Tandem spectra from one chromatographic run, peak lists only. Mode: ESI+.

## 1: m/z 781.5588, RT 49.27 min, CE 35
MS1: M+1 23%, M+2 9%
peak_mz: 479.5823 490.4997 500.4288 502.4266 503.3469 507.7393 518.4288 519.3361 520.2413 598.5503 707.1906 737.5168 762.6152 766.3900
Int.: 141 171 815 636 105 191 667 233 999 97 234 361 173 312

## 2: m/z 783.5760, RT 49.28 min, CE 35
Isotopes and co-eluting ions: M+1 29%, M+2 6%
peak_mz: 380.3375 453.4451 478.1917 502.3109 503.4926 504.3029 519.4316 520.3722 521.3336 522.2316 524.7186 529.4050 545.4260 599.5423
Int.: 70 51 115 999 185 56 86 179 193 73 82 87 58 82

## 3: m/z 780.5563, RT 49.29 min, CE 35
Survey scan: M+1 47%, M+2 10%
peak_mz: 267.9355 284.8727 492.4731 500.4220 502.3151 518.3148 520.3560 597.3997 720.5847 722.4637 735.0503 744.5253 757.7169 763.1519
Int.: 107 78 60 999 456 209 94 119 210 65 93 98 107 107

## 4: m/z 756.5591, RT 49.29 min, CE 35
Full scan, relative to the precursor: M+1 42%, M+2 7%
peak_mz: 413.4028 478.4269 496.3683 500.2727 558.8984 573.2637 573.8967 583.5302 608.3190 615.2151 713.8802 724.4468 737.6558 740.5824
Int.: 169 736 906 999 290 198 247 199 134 283 148 237 123 166

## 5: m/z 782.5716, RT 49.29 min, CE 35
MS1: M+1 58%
peak_mz: 282.1183 442.1731 476.4178 500.9444 502.3466 503.3582 504.8199 517.2987 519.2386 520.3695 599.5284 704.3839 723.4301 727.3559
Int.: 122 156 76 439 999 166 171 85 118 80 179 260 237 86

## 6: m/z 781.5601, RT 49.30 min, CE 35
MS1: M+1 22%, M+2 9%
peak_mz: 282.0770 444.2999 462.3230 500.4036 501.4119 502.3837 518.3438 519.7788 520.3801 521.3599 548.4000 597.4402 660.6516 744.5013
Int.: 199 128 135 999 735 509 124 403 117 102 199 307 251 184

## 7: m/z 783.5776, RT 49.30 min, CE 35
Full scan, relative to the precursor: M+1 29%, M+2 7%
peak_mz: 320.3506 502.3193 503.4329 513.3099 519.3133 520.3481 521.6133 571.4736 596.9285 599.5954 638.6972 710.1364 715.0401 738.7197
Int.: 98 999 159 98 93 448 118 72 126 140 196 89 62 156

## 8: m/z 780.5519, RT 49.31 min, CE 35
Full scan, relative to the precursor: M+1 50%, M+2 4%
peak_mz: 280.0465 431.0554 443.8615 479.1868 500.3696 502.4385 518.4764 520.1040 582.3315 597.3709 599.4874 654.4255 720.2249 737.3463
Int.: 183 144 128 214 905 999 587 460 207 93 116 145 389 159

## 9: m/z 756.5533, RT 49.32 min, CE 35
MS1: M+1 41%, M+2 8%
peak_mz: 293.8916 422.0870 478.4767 496.4587 500.3801 518.2212 559.2509 573.0363 614.3783 715.4978 720.5801 721.3580 739.3605
Int.: 54 64 367 412 999 63 256 37 84 25 96 40 141

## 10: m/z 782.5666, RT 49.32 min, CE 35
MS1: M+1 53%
peak_mz: 443.3034 500.2562 501.3710 502.2990 503.3314 518.4702 520.3832 584.9626 597.1644 610.6478 623.2446 641.5490 759.6494 764.4715
Int.: 91 187 244 999 156 86 475 75 59 58 106 54 122 82

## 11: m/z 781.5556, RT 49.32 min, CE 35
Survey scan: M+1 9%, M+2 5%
peak_mz: 445.3397 485.1562 500.1440 500.9878 502.3073 503.4443 518.3891 520.1116 520.7344 521.3820 597.4938 620.0511 721.2274 753.9106
Int.: 36 89 232 108 710 135 672 999 86 40 152 276 84 47

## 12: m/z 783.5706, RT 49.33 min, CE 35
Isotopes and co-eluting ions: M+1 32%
peak_mz: 460.1804 501.2720 502.4632 503.4279 520.1168 521.5530 569.4606 594.6520 599.3841 671.3367 684.3411 700.9173 764.7580 767.5605
Int.: 83 103 999 205 592 408 314 95 180 132 146 94 98 82

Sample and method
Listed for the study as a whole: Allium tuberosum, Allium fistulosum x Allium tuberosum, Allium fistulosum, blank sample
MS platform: LTQ-FT (Thermo Fisher Scientific)
This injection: organism: Allium fistulosum; tissue: leaf; cultivar: Nissatonegi
Study: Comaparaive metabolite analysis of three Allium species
